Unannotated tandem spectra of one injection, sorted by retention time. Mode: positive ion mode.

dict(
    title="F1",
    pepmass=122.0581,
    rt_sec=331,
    masses=np.array([62.9283, 89.0591, 77.0381, 67.0539, 64.9268, 70.0648, 91.0536, 69.0692, 81.0695, 79.0538]),
    heights=np.array([100, 98, 51, 48, 42, 41, 41, 34, 33, 32])
)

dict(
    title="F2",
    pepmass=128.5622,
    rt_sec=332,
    masses=np.array([89.0591, 62.9284, 67.0536, 77.0382, 70.0645, 69.0694, 64.9266, 91.0537, 81.0697, 71.0488]),
    heights=np.array([100, 94, 56, 54, 49, 44, 41, 40, 40, 34])
)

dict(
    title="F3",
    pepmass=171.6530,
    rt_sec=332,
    masses=np.array([62.9283, 89.0586, 77.0382, 67.0536, 64.9268, 81.0696, 69.0693, 70.0644, 91.0532, 87.0435]),
    heights=np.array([100, 90, 44, 42, 39, 36, 34, 30, 30, 30])
)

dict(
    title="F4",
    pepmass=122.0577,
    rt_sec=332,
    masses=np.array([62.9285, 89.0593, 77.0383, 67.0537, 70.0644, 87.0436, 64.9265, 81.0691, 71.0847, 91.0533]),
    heights=np.array([100, 85, 46, 38, 37, 34, 32, 32, 31, 31])
)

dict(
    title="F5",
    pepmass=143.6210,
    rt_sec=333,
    masses=np.array([89.0590, 62.9285, 64.9265, 77.0380, 67.0536, 70.0648, 69.0694, 87.0431, 71.0489, 91.0533]),
    heights=np.array([100, 94, 45, 39, 36, 34, 32, 32, 32, 30])
)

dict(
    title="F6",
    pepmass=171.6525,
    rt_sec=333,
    masses=np.array([62.9286, 89.0590, 77.0381, 71.0849, 67.0534, 91.0534, 95.0848, 81.0691, 69.0695, 70.0643]),
    heights=np.array([100, 89, 48, 46, 43, 42, 41, 40, 40, 39])
)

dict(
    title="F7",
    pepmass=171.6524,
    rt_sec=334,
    masses=np.array([89.0593, 62.9285, 77.0382, 64.9261, 81.0697, 91.0534, 67.0540, 70.0648, 69.0691, 95.0845]),
    heights=np.array([100, 95, 46, 39, 37, 35, 34, 32, 27, 27])
)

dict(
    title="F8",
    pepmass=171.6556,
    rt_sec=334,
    masses=np.array([62.9222, 89.0503, 64.9198, 69.0624, 67.0467, 77.0306, 70.0580, 71.0781, 81.0610, 87.0350]),
    heights=np.array([100, 85, 55, 46, 43, 37, 35, 35, 32, 32])
)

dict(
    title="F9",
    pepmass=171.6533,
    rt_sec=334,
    masses=np.array([62.9287, 89.0590, 64.9264, 77.0381, 71.0847, 91.0536, 70.0650, 79.0531, 81.0691, 67.0538]),
    heights=np.array([100, 97, 39, 38, 38, 36, 36, 31, 30, 30])
)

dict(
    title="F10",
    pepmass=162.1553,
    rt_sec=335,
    masses=np.array([89.0591, 62.9286, 77.0380, 64.9267, 67.0535, 81.0692, 70.0646, 79.0541, 87.0431, 69.0688]),
    heights=np.array([100, 96, 50, 46, 42, 41, 38, 33, 29, 26])
)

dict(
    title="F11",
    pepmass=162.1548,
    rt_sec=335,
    masses=np.array([89.0592, 62.9285, 70.0647, 64.9264, 67.0536, 77.0376, 81.0693, 91.0535, 69.0696, 71.0852]),
    heights=np.array([100, 95, 39, 38, 36, 36, 31, 31, 30, 28])
)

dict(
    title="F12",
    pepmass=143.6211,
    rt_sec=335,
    masses=np.array([89.0594, 62.9283, 81.0697, 91.0533, 77.0380, 71.0852, 67.0538, 64.9264, 71.0483, 87.0431]),
    heights=np.array([100, 84, 46, 40, 35, 34, 33, 32, 31, 31])
)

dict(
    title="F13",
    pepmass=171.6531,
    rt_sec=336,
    masses=np.array([89.0592, 62.9285, 77.0382, 64.9266, 81.0688, 67.0539, 91.0535, 71.0849, 69.0695, 70.0643]),
    heights=np.array([100, 89, 41, 39, 38, 37, 34, 34, 32, 31])
)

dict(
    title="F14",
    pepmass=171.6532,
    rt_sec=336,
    masses=np.array([89.0591, 62.9284, 70.0649, 77.0383, 71.0846, 67.0537, 64.9265, 69.0690, 79.0539, 91.0531]),
    heights=np.array([100, 99, 50, 48, 43, 42, 40, 38, 37, 36])
)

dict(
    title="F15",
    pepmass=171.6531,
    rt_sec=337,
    masses=np.array([89.0593, 62.9285, 81.0694, 77.0375, 64.9270, 67.0532, 69.0695, 70.0648, 71.0857, 91.0536]),
    heights=np.array([100, 86, 38, 35, 33, 32, 32, 31, 30, 28])
)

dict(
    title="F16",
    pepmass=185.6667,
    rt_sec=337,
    masses=np.array([62.9286, 89.0590, 71.0850, 64.9264, 67.0535, 70.0648, 91.0534, 77.0381, 87.0432, 69.0690]),
    heights=np.array([100, 98, 50, 49, 49, 43, 42, 41, 36, 35])
)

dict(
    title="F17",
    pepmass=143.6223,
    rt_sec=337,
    masses=np.array([62.9285, 89.0592, 67.0537, 77.0380, 91.0533, 81.0689, 87.0434, 64.9263, 70.0653, 71.0849]),
    heights=np.array([100, 95, 40, 34, 33, 33, 32, 31, 27, 27])
)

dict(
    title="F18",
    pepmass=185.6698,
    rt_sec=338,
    masses=np.array([89.0591, 62.9287, 91.0536, 70.0647, 87.0433, 77.0379, 69.0697, 67.0538, 81.0685, 95.0855]),
    heights=np.array([100, 99, 45, 42, 40, 40, 39, 38, 37, 35])
)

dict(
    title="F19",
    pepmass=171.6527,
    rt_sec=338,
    masses=np.array([89.0591, 62.9285, 70.0651, 67.0537, 77.0379, 81.0691, 64.9268, 71.0848, 91.0535, 79.0536]),
    heights=np.array([100, 93, 49, 43, 42, 39, 39, 38, 37, 36])
)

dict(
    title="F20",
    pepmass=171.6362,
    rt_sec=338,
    masses=np.array([62.9227, 89.0507, 69.0629, 77.0306, 67.0473, 71.0780, 70.0584, 64.9207, 81.0619, 91.0444]),
    heights=np.array([100, 94, 45, 42, 40, 38, 35, 34, 34, 33])
)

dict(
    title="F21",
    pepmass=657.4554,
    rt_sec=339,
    masses=np.array([89.0592, 62.9284, 69.0695, 67.0537, 77.0384, 64.9267, 70.0652, 81.0695, 79.0535, 71.0850]),
    heights=np.array([100, 90, 41, 38, 37, 35, 33, 31, 30, 30])
)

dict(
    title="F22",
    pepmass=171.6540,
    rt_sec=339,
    masses=np.array([89.0586, 62.9285, 67.0539, 71.0851, 95.0846, 77.0380, 70.0649, 64.9266, 81.0697, 69.0693]),
    heights=np.array([100, 82, 50, 44, 43, 41, 39, 38, 37, 35])
)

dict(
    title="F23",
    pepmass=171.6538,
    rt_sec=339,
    masses=np.array([89.0591, 62.9284, 70.0647, 77.0378, 91.0532, 69.0693, 81.0698, 64.9267, 95.0848, 67.0533]),
    heights=np.array([100, 89, 54, 50, 43, 43, 42, 41, 40, 39])
)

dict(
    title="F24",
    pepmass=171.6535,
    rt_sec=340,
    masses=np.array([89.0595, 62.9286, 70.0648, 77.0379, 91.0537, 81.0689, 69.0696, 67.0532, 87.0436, 64.9266]),
    heights=np.array([100, 84, 45, 43, 43, 40, 40, 36, 34, 34])
)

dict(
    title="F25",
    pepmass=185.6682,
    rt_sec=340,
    masses=np.array([62.9287, 89.0592, 77.0380, 67.0543, 69.0696, 71.0850, 70.0643, 64.9265, 81.0691, 87.0432]),
    heights=np.array([100, 98, 43, 43, 40, 38, 36, 36, 35, 33])
)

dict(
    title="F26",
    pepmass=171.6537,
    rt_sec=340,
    masses=np.array([89.0595, 62.9284, 77.0379, 91.0539, 70.0653, 67.0539, 87.0434, 69.0691, 64.9273, 71.0848]),
    heights=np.array([100, 86, 41, 38, 37, 34, 31, 30, 29, 28])
)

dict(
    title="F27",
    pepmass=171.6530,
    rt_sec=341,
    masses=np.array([89.0596, 62.9285, 77.0382, 70.0647, 64.9267, 91.0539, 67.0537, 69.0695, 81.0692, 71.0850]),
    heights=np.array([100, 77, 56, 48, 45, 42, 40, 39, 39, 35])
)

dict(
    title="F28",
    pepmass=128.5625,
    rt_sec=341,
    masses=np.array([89.0591, 62.9286, 77.0380, 67.0537, 70.0647, 64.9266, 71.0850, 81.0695, 91.0524, 69.0690]),
    heights=np.array([100, 93, 51, 50, 42, 37, 37, 34, 32, 31])
)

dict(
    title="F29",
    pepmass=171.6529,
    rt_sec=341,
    masses=np.array([89.0594, 62.9284, 70.0645, 69.0693, 67.0536, 91.0538, 77.0383, 64.9263, 81.0693, 87.0437]),
    heights=np.array([100, 73, 38, 36, 36, 36, 32, 32, 28, 28])
)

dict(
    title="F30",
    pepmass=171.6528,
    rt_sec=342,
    masses=np.array([91.0536, 89.0591, 62.9284, 67.0534, 77.0381, 71.0850, 70.0645, 64.9264, 79.0538, 81.0693]),
    heights=np.array([100, 88, 58, 53, 42, 39, 34, 32, 29, 29])
)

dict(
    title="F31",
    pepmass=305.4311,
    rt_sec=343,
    masses=np.array([91.0536, 89.0591, 62.9287, 71.0851, 67.0535, 81.0687, 77.0383, 64.9265, 69.0696, 70.0643]),
    heights=np.array([100, 65, 55, 43, 36, 35, 35, 28, 26, 26])
)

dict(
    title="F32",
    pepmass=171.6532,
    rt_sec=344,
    masses=np.array([89.0589, 91.0536, 71.0850, 62.9285, 69.0693, 77.0383, 67.0536, 81.0691, 70.0648, 87.0434]),
    heights=np.array([100, 84, 81, 74, 48, 40, 38, 35, 35, 31])
)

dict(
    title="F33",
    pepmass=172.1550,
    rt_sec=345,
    masses=np.array([89.0591, 62.9285, 91.0536, 71.0848, 67.0534, 69.0693, 70.0649, 81.0694, 95.0850, 64.9267]),
    heights=np.array([100, 82, 79, 71, 48, 46, 45, 43, 39, 38])
)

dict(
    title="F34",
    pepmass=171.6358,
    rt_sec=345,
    masses=np.array([89.0503, 62.9222, 91.0450, 71.0779, 67.0469, 77.0303, 69.0627, 64.9200, 70.0584, 81.0609]),
    heights=np.array([100, 88, 69, 68, 54, 48, 42, 37, 37, 33])
)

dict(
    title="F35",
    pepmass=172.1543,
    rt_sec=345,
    masses=np.array([89.0591, 62.9282, 71.0852, 67.0536, 77.0379, 91.0533, 69.0695, 81.0697, 95.0849, 64.9269]),
    heights=np.array([100, 51, 46, 39, 37, 34, 31, 28, 27, 25])
)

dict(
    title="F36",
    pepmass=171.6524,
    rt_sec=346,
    masses=np.array([89.0591, 62.9284, 91.0532, 71.0851, 67.0533, 77.0384, 81.0690, 64.9266, 69.0698, 70.0650]),
    heights=np.array([100, 55, 41, 41, 40, 34, 31, 29, 28, 27])
)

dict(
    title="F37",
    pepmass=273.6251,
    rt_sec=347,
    masses=np.array([89.0592, 62.9285, 67.0537, 77.0383, 91.0538, 71.0849, 87.0437, 95.0848, 69.0694, 64.9266]),
    heights=np.array([100, 53, 32, 31, 31, 30, 28, 24, 23, 22])
)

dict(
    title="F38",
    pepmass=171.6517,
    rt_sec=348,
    masses=np.array([89.0591, 62.9284, 133.0852, 87.0435, 69.0689, 64.9263, 67.0539, 71.0850, 77.0378, 91.0535]),
    heights=np.array([100, 40, 22, 20, 19, 18, 18, 18, 18, 17])
)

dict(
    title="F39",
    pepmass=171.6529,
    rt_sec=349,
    masses=np.array([89.0590, 62.9283, 133.0855, 91.0537, 67.0538, 71.0849, 77.0379, 69.0694, 87.0434, 73.0278]),
    heights=np.array([100, 30, 25, 16, 16, 15, 15, 14, 13, 13])
)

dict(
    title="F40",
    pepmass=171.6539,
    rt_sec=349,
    masses=np.array([89.0592, 62.9283, 133.0854, 77.0378, 67.0542, 70.0644, 71.0854, 69.0694, 87.0433, 81.0694]),
    heights=np.array([100, 25, 17, 16, 15, 15, 15, 13, 13, 12])
)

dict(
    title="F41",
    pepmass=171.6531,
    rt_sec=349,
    masses=np.array([89.0591, 62.9284, 133.0852, 87.0436, 69.0693, 67.0536, 77.0380, 71.0849, 91.0536, 70.0645]),
    heights=np.array([100, 30, 22, 17, 17, 16, 14, 13, 13, 12])
)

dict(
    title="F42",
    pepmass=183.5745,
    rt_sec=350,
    masses=np.array([89.0593, 62.9283, 133.0852, 67.0535, 87.0434, 77.0382, 60.0806, 81.0695, 71.0851, 69.0695]),
    heights=np.array([100, 24, 19, 18, 17, 15, 14, 13, 13, 12])
)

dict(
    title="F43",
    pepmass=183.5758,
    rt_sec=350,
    masses=np.array([89.0592, 62.9283, 67.0537, 133.0850, 60.0803, 77.0380, 87.0434, 69.0693, 71.0848, 70.0646]),
    heights=np.array([100, 22, 19, 19, 16, 15, 13, 13, 12, 11])
)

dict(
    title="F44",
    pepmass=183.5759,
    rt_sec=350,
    masses=np.array([89.0590, 62.9285, 133.0850, 69.0691, 77.0378, 67.0535, 87.0436, 60.0803, 71.0847, 70.0651]),
    heights=np.array([100, 25, 20, 17, 17, 17, 14, 13, 11, 11])
)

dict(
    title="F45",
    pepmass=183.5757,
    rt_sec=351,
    masses=np.array([89.0592, 133.0850, 62.9285, 67.0536, 60.0803, 77.0377, 69.0694, 71.0851, 79.0534, 87.0432]),
    heights=np.array([100, 20, 19, 15, 14, 12, 12, 10, 10, 10])
)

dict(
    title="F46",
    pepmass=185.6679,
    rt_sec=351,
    masses=np.array([89.0592, 62.9284, 133.0849, 60.0802, 77.0381, 87.0433, 67.0538, 69.0694, 71.0852, 91.0538]),
    heights=np.array([100, 19, 15, 14, 13, 11, 11, 11, 10, 10])
)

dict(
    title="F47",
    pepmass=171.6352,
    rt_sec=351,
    masses=np.array([89.0505, 62.9222, 133.0719, 67.0463, 87.0349, 60.0741, 69.0625, 77.0302, 81.0608, 95.0753]),
    heights=np.array([100, 19, 16, 13, 13, 13, 11, 11, 9, 9])
)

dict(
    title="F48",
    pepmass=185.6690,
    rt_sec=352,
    masses=np.array([89.0592, 62.9281, 133.0854, 69.0693, 60.0803, 71.0851, 64.9263, 67.0536, 87.0434, 77.0376]),
    heights=np.array([100, 24, 15, 13, 13, 12, 11, 10, 10, 10])
)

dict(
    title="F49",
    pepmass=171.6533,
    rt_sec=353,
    masses=np.array([89.0593, 62.9285, 69.0692, 133.0854, 67.0532, 71.0851, 91.0538, 81.0694, 70.0644, 64.9262]),
    heights=np.array([100, 20, 17, 15, 12, 12, 12, 10, 10, 9])
)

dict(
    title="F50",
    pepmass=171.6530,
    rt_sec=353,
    masses=np.array([89.0591, 62.9285, 71.0848, 67.0538, 69.0694, 133.0853, 77.0378, 70.0650, 87.0437, 64.9266]),
    heights=np.array([100, 25, 16, 16, 15, 14, 12, 11, 11, 10])
)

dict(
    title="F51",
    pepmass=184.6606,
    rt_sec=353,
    masses=np.array([89.0592, 62.9284, 71.0852, 69.0693, 67.0534, 70.0646, 87.0433, 133.0851, 64.9266, 77.0384]),
    heights=np.array([100, 20, 16, 15, 15, 12, 12, 12, 11, 10])
)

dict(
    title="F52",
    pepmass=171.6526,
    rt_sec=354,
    masses=np.array([89.0591, 62.9283, 69.0695, 71.0849, 77.0382, 83.0847, 81.0692, 67.0540, 95.0844, 133.0852]),
    heights=np.array([100, 24, 20, 15, 14, 13, 13, 13, 12, 11])
)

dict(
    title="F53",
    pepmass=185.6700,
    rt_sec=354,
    masses=np.array([89.0592, 62.9285, 69.0693, 71.0852, 67.0536, 133.0851, 95.0844, 81.0692, 64.9261, 77.0377]),
    heights=np.array([100, 27, 19, 14, 14, 14, 12, 12, 11, 11])
)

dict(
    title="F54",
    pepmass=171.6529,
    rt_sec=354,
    masses=np.array([89.0590, 62.9282, 69.0692, 71.0849, 133.0852, 87.0431, 81.0693, 77.0379, 91.0537, 67.0537]),
    heights=np.array([100, 30, 22, 22, 15, 15, 15, 14, 13, 13])
)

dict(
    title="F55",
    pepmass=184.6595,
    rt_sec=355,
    masses=np.array([89.0592, 62.9285, 69.0693, 71.0848, 133.0854, 67.0539, 95.0847, 91.0540, 81.0691, 64.9269]),
    heights=np.array([100, 28, 20, 17, 16, 15, 15, 13, 13, 13])
)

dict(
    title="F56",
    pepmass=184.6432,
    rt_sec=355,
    masses=np.array([89.0504, 62.9223, 71.0780, 69.0625, 95.0755, 77.0304, 81.0608, 70.0580, 67.0470, 79.0456]),
    heights=np.array([100, 27, 23, 18, 17, 16, 16, 14, 14, 12])
)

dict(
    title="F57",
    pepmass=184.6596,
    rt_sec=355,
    masses=np.array([89.0591, 62.9285, 69.0692, 71.0852, 81.0690, 67.0536, 77.0383, 91.0532, 133.0850, 83.0848]),
    heights=np.array([100, 35, 26, 25, 20, 20, 18, 18, 17, 16])
)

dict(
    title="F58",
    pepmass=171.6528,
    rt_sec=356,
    masses=np.array([89.0592, 62.9285, 71.0850, 67.0536, 69.0695, 81.0691, 70.0648, 64.9267, 87.0434, 77.0380]),
    heights=np.array([100, 37, 28, 24, 22, 18, 17, 16, 16, 16])
)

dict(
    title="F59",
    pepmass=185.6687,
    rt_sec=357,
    masses=np.array([89.0594, 62.9284, 67.0536, 69.0691, 71.0849, 81.0695, 70.0649, 133.0849, 87.0428, 77.0381]),
    heights=np.array([100, 43, 27, 25, 23, 21, 17, 17, 16, 16])
)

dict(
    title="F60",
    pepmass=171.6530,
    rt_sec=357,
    masses=np.array([89.0594, 62.9285, 71.0849, 77.0379, 69.0694, 67.0539, 64.9264, 70.0649, 87.0434, 133.0862]),
    heights=np.array([100, 48, 33, 27, 26, 24, 22, 21, 21, 20])
)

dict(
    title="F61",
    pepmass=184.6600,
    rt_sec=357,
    masses=np.array([89.0591, 62.9285, 71.0853, 69.0692, 77.0380, 81.0692, 133.0857, 91.0536, 67.0538, 95.0844]),
    heights=np.array([100, 45, 26, 25, 24, 22, 22, 22, 22, 21])
)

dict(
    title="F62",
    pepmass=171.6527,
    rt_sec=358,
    masses=np.array([89.0590, 62.9283, 71.0849, 67.0534, 69.0694, 77.0380, 95.0849, 81.0688, 70.0645, 133.0854]),
    heights=np.array([100, 39, 34, 28, 24, 22, 22, 21, 20, 19])
)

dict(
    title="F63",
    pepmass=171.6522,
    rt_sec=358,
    masses=np.array([89.0593, 62.9282, 71.0851, 81.0695, 67.0539, 73.0276, 64.9261, 87.0437, 69.0692, 91.0531]),
    heights=np.array([100, 49, 37, 28, 22, 22, 21, 21, 21, 20])
)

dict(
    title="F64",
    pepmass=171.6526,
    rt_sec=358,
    masses=np.array([89.0590, 62.9284, 71.0852, 69.0691, 67.0536, 64.9265, 70.0646, 81.0692, 95.0847, 73.0277]),
    heights=np.array([100, 55, 29, 26, 25, 23, 23, 20, 20, 19])
)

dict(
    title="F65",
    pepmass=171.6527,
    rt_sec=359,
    masses=np.array([89.0590, 62.9284, 71.0847, 69.0691, 67.0536, 70.0647, 81.0690, 95.0848, 77.0384, 87.0434]),
    heights=np.array([100, 52, 33, 28, 26, 24, 22, 22, 20, 20])
)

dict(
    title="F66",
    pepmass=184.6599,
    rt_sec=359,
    masses=np.array([89.0592, 62.9285, 71.0850, 69.0689, 73.0277, 77.0383, 81.0695, 67.0536, 91.0537, 133.0860]),
    heights=np.array([100, 49, 35, 28, 24, 21, 20, 20, 18, 18])
)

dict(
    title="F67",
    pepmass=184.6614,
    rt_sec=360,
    masses=np.array([89.0593, 62.9285, 71.0849, 67.0534, 73.0281, 95.0854, 77.0382, 69.0695, 81.0695, 79.0537]),
    heights=np.array([100, 50, 38, 27, 25, 24, 23, 22, 22, 21])
)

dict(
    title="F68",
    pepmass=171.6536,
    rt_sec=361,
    masses=np.array([89.0591, 71.0849, 62.9287, 67.0539, 69.0690, 77.0381, 81.0687, 70.0653, 133.0853, 95.0845]),
    heights=np.array([100, 38, 37, 27, 27, 22, 20, 19, 19, 18])
)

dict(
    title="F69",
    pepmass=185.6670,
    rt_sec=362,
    masses=np.array([89.0594, 71.0851, 62.9286, 81.0692, 69.0692, 73.0281, 91.0536, 67.0537, 70.0648, 64.9269]),
    heights=np.array([100, 46, 44, 24, 24, 21, 20, 20, 20, 19])
)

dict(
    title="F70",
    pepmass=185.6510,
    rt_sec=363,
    masses=np.array([89.0509, 71.0783, 62.9225, 67.0475, 69.0632, 81.0613, 70.0581, 64.9205, 91.0446, 85.0924]),
    heights=np.array([100, 47, 41, 23, 22, 21, 20, 19, 19, 17])
)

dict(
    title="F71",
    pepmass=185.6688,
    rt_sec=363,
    masses=np.array([89.0593, 71.0849, 62.9286, 67.0536, 69.0694, 64.9265, 81.0687, 95.0847, 91.0535, 79.0540]),
    heights=np.array([100, 47, 43, 33, 27, 20, 20, 19, 18, 17])
)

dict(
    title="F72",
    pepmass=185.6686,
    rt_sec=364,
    masses=np.array([89.0591, 62.9284, 71.0848, 69.0694, 81.0694, 67.0534, 77.0377, 70.0647, 133.0847, 64.9267]),
    heights=np.array([100, 52, 35, 25, 23, 22, 21, 20, 20, 20])
)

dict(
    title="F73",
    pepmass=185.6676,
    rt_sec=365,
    masses=np.array([89.0591, 62.9285, 71.0852, 67.0540, 69.0691, 81.0696, 133.0850, 95.0847, 64.9267, 77.0378]),
    heights=np.array([100, 47, 45, 36, 28, 26, 25, 25, 24, 23])
)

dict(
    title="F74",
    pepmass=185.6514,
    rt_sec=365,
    masses=np.array([89.0506, 62.9223, 71.0782, 67.0471, 69.0625, 77.0307, 81.0611, 133.0721, 70.0581, 71.0415]),
    heights=np.array([100, 46, 36, 31, 27, 24, 23, 21, 21, 20])
)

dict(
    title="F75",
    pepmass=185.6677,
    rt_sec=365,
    masses=np.array([89.0593, 62.9286, 71.0848, 69.0694, 67.0536, 133.0855, 64.9268, 91.0539, 77.0378, 95.0852]),
    heights=np.array([100, 46, 33, 29, 25, 24, 22, 21, 18, 18])
)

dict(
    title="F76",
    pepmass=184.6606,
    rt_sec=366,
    masses=np.array([89.0595, 62.9287, 71.0850, 69.0695, 70.0646, 95.0850, 67.0537, 77.0379, 87.0433, 133.0852]),
    heights=np.array([100, 54, 39, 30, 26, 25, 25, 25, 23, 23])
)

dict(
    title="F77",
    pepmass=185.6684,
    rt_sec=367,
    masses=np.array([89.0594, 62.9286, 71.0850, 67.0538, 69.0692, 95.0846, 133.0859, 81.0693, 77.0383, 70.0649]),
    heights=np.array([100, 46, 35, 33, 33, 29, 26, 25, 25, 24])
)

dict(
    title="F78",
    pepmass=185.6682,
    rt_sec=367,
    masses=np.array([89.0591, 62.9284, 69.0695, 67.0538, 77.0378, 71.0850, 70.0651, 81.0697, 60.0446, 133.0852]),
    heights=np.array([100, 55, 35, 34, 32, 31, 30, 29, 25, 24])
)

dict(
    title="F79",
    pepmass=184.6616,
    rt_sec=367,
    masses=np.array([89.0593, 62.9285, 60.0441, 71.0851, 69.0698, 67.0538, 64.9265, 77.0382, 91.0532, 81.0694]),
    heights=np.array([100, 49, 46, 32, 30, 29, 27, 25, 23, 23])
)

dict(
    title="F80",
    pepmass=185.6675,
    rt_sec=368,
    masses=np.array([89.0590, 62.9287, 60.0440, 71.0854, 69.0695, 91.0536, 67.0539, 81.0693, 70.0646, 77.0381]),
    heights=np.array([100, 53, 51, 34, 27, 26, 24, 21, 21, 20])
)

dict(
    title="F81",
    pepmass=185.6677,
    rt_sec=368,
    masses=np.array([89.0590, 60.0441, 62.9284, 71.0851, 67.0538, 81.0691, 95.0850, 77.0384, 69.0691, 133.0856]),
    heights=np.array([100, 69, 48, 30, 27, 26, 26, 25, 24, 23])
)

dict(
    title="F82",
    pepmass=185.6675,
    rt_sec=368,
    masses=np.array([60.0440, 89.0592, 62.9284, 69.0691, 77.0382, 71.0851, 133.0859, 67.0535, 81.0695, 64.9266]),
    heights=np.array([100, 91, 43, 34, 33, 31, 24, 22, 20, 19])
)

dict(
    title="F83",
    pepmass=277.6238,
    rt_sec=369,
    masses=np.array([60.0381, 89.0502, 62.9221, 71.0779, 77.0305, 69.0626, 67.0473, 133.0718, 81.0609, 64.9204]),
    heights=np.array([100, 83, 39, 29, 27, 22, 21, 21, 18, 17])
)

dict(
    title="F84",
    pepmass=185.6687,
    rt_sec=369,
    masses=np.array([60.0441, 89.0593, 62.9285, 77.0378, 71.0852, 133.0852, 69.0694, 67.0536, 91.0537, 81.0695]),
    heights=np.array([100, 90, 46, 31, 28, 21, 21, 21, 20, 19])
)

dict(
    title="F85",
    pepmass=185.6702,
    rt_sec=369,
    masses=np.array([60.0441, 89.0591, 62.9286, 77.0383, 71.0850, 67.0537, 133.0851, 64.9265, 87.0434, 69.0691]),
    heights=np.array([100, 95, 39, 35, 28, 26, 22, 20, 20, 19])
)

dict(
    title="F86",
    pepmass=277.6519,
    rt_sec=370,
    masses=np.array([89.0592, 60.0440, 62.9286, 71.0850, 77.0380, 70.0651, 133.0851, 69.0693, 67.0536, 81.0691]),
    heights=np.array([100, 46, 32, 22, 21, 19, 19, 19, 17, 16])
)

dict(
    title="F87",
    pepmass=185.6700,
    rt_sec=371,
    masses=np.array([89.0590, 60.0441, 62.9284, 133.0851, 71.0850, 77.0378, 81.0700, 69.0692, 67.0537, 64.9266]),
    heights=np.array([100, 50, 39, 26, 24, 21, 20, 20, 19, 17])
)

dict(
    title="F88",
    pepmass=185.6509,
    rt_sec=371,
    masses=np.array([89.0504, 62.9221, 133.0718, 60.0382, 71.0779, 87.0347, 95.0749, 64.9201, 69.0626, 77.0300]),
    heights=np.array([100, 37, 30, 24, 21, 20, 19, 19, 19, 19])
)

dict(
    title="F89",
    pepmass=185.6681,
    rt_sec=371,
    masses=np.array([89.0591, 62.9284, 133.0849, 60.0440, 71.0851, 67.0537, 77.0382, 69.0697, 81.0691, 70.0653]),
    heights=np.array([100, 33, 28, 26, 22, 20, 19, 19, 18, 16])
)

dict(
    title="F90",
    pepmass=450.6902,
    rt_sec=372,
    masses=np.array([89.0592, 62.9285, 133.0849, 71.0851, 87.0434, 67.0536, 69.0694, 77.0379, 60.0442, 91.0533]),
    heights=np.array([100, 29, 22, 19, 16, 15, 15, 14, 14, 12])
)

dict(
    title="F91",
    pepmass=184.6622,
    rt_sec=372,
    masses=np.array([89.0593, 62.9283, 133.0853, 71.0850, 69.0690, 87.0433, 67.0536, 60.0440, 91.0534, 81.0692]),
    heights=np.array([100, 28, 22, 20, 18, 17, 15, 15, 15, 15])
)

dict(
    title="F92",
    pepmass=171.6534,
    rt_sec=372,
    masses=np.array([89.0591, 62.9286, 133.0847, 71.0848, 67.0535, 87.0432, 81.0689, 60.0442, 95.0847, 77.0382]),
    heights=np.array([100, 26, 22, 20, 15, 14, 14, 13, 12, 11])
)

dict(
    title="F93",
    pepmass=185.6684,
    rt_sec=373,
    masses=np.array([89.0591, 62.9285, 133.0855, 71.0851, 69.0692, 87.0434, 81.0693, 67.0535, 77.0375, 70.0646]),
    heights=np.array([100, 27, 23, 18, 16, 15, 13, 13, 11, 11])
)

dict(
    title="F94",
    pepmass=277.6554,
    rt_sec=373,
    masses=np.array([89.0592, 133.0848, 62.9284, 71.0850, 81.0696, 67.0534, 69.0694, 87.0434, 91.0536, 95.0847]),
    heights=np.array([100, 25, 22, 20, 14, 14, 13, 12, 10, 10])
)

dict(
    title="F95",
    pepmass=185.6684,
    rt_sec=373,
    masses=np.array([89.0591, 62.9283, 133.0852, 71.0853, 69.0698, 87.0430, 67.0538, 70.0647, 81.0690, 77.0379]),
    heights=np.array([100, 25, 21, 15, 14, 11, 11, 11, 10, 10])
)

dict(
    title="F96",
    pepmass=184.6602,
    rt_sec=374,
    masses=np.array([89.0591, 133.0849, 62.9284, 71.0848, 87.0434, 81.0695, 69.0693, 67.0537, 77.0383, 60.0438]),
    heights=np.array([100, 20, 20, 15, 14, 12, 12, 12, 12, 10])
)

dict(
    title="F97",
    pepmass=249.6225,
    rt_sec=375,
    masses=np.array([89.0593, 133.0852, 62.9284, 87.0434, 71.0850, 81.0693, 67.0535, 69.0695, 64.9263, 95.0848]),
    heights=np.array([100, 20, 17, 13, 12, 9, 9, 9, 8, 8])
)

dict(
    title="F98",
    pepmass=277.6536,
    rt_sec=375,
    masses=np.array([89.0592, 133.0848, 62.9285, 71.0849, 87.0436, 81.0690, 69.0697, 95.0847, 64.9266, 67.0536]),
    heights=np.array([100, 16, 14, 13, 9, 8, 8, 8, 7, 7])
)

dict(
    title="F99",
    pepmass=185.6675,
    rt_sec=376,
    masses=np.array([89.0593, 133.0850, 62.9285, 87.0436, 71.0850, 67.0537, 70.0648, 77.0382, 69.0691, 81.0692]),
    heights=np.array([100, 17, 13, 10, 10, 8, 8, 8, 8, 7])
)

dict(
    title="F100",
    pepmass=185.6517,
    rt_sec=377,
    masses=np.array([89.0507, 133.0722, 62.9225, 71.0783, 87.0354, 69.0629, 81.0613, 67.0469, 77.0305, 95.0756]),
    heights=np.array([100, 16, 15, 12, 9, 9, 7, 7, 7, 7])
)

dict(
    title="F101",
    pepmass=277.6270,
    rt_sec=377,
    masses=np.array([89.0505, 133.0716, 62.9224, 71.0780, 69.0624, 87.0348, 67.0472, 95.0756, 91.0448, 77.0303]),
    heights=np.array([100, 18, 13, 11, 11, 10, 8, 7, 6, 6])
)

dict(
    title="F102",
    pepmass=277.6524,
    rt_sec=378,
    masses=np.array([89.0593, 62.9284, 71.0851, 133.0852, 87.0434, 77.0381, 67.0536, 81.0692, 69.0695, 91.0538]),
    heights=np.array([100, 14, 14, 13, 12, 10, 9, 8, 8, 8])
)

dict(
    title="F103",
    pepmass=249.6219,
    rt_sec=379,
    masses=np.array([89.0594, 62.9285, 133.0851, 71.0851, 77.0381, 81.0688, 67.0536, 91.0536, 87.0437, 69.0695]),
    heights=np.array([100, 18, 16, 13, 11, 9, 9, 9, 9, 9])
)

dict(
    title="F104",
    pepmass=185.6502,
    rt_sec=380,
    masses=np.array([89.0506, 133.0721, 62.9221, 71.0778, 81.0613, 67.0470, 77.0302, 95.0751, 64.9199, 87.0352]),
    heights=np.array([100, 18, 17, 15, 10, 10, 10, 10, 9, 9])
)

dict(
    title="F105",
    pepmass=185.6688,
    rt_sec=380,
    masses=np.array([89.0591, 71.0850, 62.9284, 133.0855, 69.0693, 67.0533, 77.0383, 91.0536, 95.0849, 79.0535]),
    heights=np.array([100, 18, 18, 13, 13, 12, 11, 10, 10, 9])
)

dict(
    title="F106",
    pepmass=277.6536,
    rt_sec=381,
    masses=np.array([89.0592, 62.9286, 71.0849, 133.0849, 69.0694, 67.0537, 70.0652, 87.0432, 95.0843, 81.0694]),
    heights=np.array([100, 18, 16, 15, 13, 11, 11, 11, 11, 9])
)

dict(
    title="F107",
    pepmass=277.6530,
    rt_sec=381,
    masses=np.array([89.0593, 62.9284, 71.0850, 133.0852, 69.0695, 67.0533, 87.0434, 81.0690, 73.0282, 95.0848]),
    heights=np.array([100, 19, 17, 15, 14, 14, 11, 11, 10, 10])
)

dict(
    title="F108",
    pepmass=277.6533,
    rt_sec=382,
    masses=np.array([89.0593, 62.9283, 71.0849, 133.0855, 67.0537, 69.0696, 81.0693, 95.0845, 87.0433, 70.0651]),
    heights=np.array([100, 30, 26, 17, 17, 17, 16, 13, 13, 13])
)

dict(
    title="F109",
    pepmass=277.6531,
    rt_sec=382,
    masses=np.array([89.0591, 62.9283, 71.0850, 133.0858, 69.0692, 67.0537, 81.0690, 87.0435, 77.0375, 83.0849]),
    heights=np.array([100, 26, 20, 18, 17, 16, 15, 13, 13, 12])
)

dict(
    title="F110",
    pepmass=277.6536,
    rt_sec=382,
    masses=np.array([89.0592, 71.0854, 62.9286, 67.0537, 69.0693, 133.0852, 95.0848, 87.0432, 91.0535, 77.0379]),
    heights=np.array([100, 29, 28, 19, 18, 16, 14, 14, 13, 13])
)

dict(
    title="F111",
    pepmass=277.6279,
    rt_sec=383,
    masses=np.array([89.0506, 62.9225, 67.0468, 71.0779, 69.0626, 81.0616, 95.0755, 133.0725, 77.0306, 87.0351]),
    heights=np.array([100, 29, 22, 21, 21, 17, 17, 17, 16, 15])
)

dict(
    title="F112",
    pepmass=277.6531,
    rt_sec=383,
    masses=np.array([89.0591, 62.9285, 71.0852, 67.0535, 95.0848, 69.0690, 77.0381, 133.0855, 91.0537, 81.0695]),
    heights=np.array([100, 26, 23, 20, 18, 16, 16, 16, 15, 14])
)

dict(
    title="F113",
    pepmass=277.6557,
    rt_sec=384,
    masses=np.array([89.0593, 62.9285, 91.0538, 67.0540, 95.0849, 69.0690, 71.0851, 133.0854, 81.0692, 64.9265]),
    heights=np.array([100, 37, 23, 22, 21, 20, 20, 18, 17, 16])
)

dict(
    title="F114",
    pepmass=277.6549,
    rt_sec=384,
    masses=np.array([89.0592, 62.9286, 71.0851, 91.0537, 81.0692, 67.0538, 77.0380, 69.0693, 95.0852, 133.0851]),
    heights=np.array([100, 34, 28, 26, 24, 19, 18, 17, 17, 16])
)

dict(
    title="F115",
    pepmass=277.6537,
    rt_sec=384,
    masses=np.array([89.0590, 62.9285, 71.0853, 91.0536, 69.0695, 67.0538, 81.0692, 95.0846, 133.0861, 73.0277]),
    heights=np.array([100, 39, 30, 25, 24, 22, 21, 20, 18, 16])
)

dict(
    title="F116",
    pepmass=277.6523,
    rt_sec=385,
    masses=np.array([89.0594, 62.9284, 71.0850, 91.0539, 67.0540, 133.0849, 69.0696, 81.0691, 83.0852, 95.0849]),
    heights=np.array([100, 35, 29, 23, 22, 19, 19, 18, 16, 15])
)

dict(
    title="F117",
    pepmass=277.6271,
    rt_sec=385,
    masses=np.array([89.0509, 62.9225, 71.0783, 69.0629, 91.0450, 81.0618, 133.0727, 67.0472, 95.0759, 77.0309]),
    heights=np.array([100, 37, 28, 25, 25, 23, 22, 21, 21, 18])
)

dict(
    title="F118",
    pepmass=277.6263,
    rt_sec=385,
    masses=np.array([89.0505, 62.9225, 71.0780, 91.0449, 69.0626, 67.0471, 81.0615, 133.0722, 95.0756, 77.0304]),
    heights=np.array([100, 40, 33, 25, 23, 22, 21, 20, 19, 19])
)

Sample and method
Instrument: 6540 Q-TOF LC/MS
Preparation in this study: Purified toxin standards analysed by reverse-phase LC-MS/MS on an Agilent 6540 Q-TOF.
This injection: run type: standard; material: azaspiracid AZA-9
Dataset: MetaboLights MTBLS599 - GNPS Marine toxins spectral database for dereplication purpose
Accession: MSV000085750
